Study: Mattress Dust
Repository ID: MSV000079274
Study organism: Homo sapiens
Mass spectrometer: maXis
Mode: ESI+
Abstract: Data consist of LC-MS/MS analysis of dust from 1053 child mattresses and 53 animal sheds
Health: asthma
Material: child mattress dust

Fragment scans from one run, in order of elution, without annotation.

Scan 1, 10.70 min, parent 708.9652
708.9656 100
455.3253 5
287.1466 5
188.1037 6
166.0867 6
144.0725 8
133.0862 6

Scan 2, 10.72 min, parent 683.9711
421.2408 25
377.2119 37
333.1881 33
221.1370 47
210.1133 35
188.1037 27
177.1121 100
166.0884 29
144.0764 51
133.0856 75

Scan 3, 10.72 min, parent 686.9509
686.9503 100
684.9452 4
657.3735 3
421.2421 4
377.2093 5
221.1370 3
188.1016 8
166.0880 6
144.0747 11
133.0861 5

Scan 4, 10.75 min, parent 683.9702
419.2244 57
188.1017 48
177.1118 100
144.0751 94
133.0846 66
117.0907 59

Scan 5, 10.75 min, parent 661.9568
551.3040 29
529.3734 28
499.3580 33
378.2150 31
333.1901 55
210.1148 23
188.1011 32
177.1118 100
166.0897 39
133.0857 99

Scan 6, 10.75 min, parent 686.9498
686.9470 100
421.2439 8
377.2179 13
144.0773 12
133.0845 13

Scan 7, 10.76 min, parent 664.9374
664.9357 100
501.3515 3
377.2121 3
333.1848 5
188.0986 4
178.1121 3
177.1120 5
166.0877 5
144.0760 5
133.0857 6

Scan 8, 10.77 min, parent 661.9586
659.4659 50
613.3369 23
543.3841 30
377.2094 38
221.1380 34
188.1031 24
177.1134 100
166.0884 42
144.0757 92
133.0877 68

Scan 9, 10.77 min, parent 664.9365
664.9359 100
422.2370 7
375.1927 5
333.1888 6
188.1052 6
177.1123 9
166.0911 13
144.0757 7
133.0869 12

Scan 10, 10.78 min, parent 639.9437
471.3372 40
421.2441 65
210.1177 38
188.1019 57
177.1114 95
166.0893 62
155.0947 42
144.0796 100
133.0852 64
124.0855 38

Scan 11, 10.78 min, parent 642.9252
642.9240 100
177.1138 3
166.0902 6
144.0768 9

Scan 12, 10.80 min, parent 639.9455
421.2372 23
378.2180 27
377.2119 56
333.1903 33
221.1381 32
188.1034 27
177.1118 70
166.0891 35
144.0785 34
133.0870 100
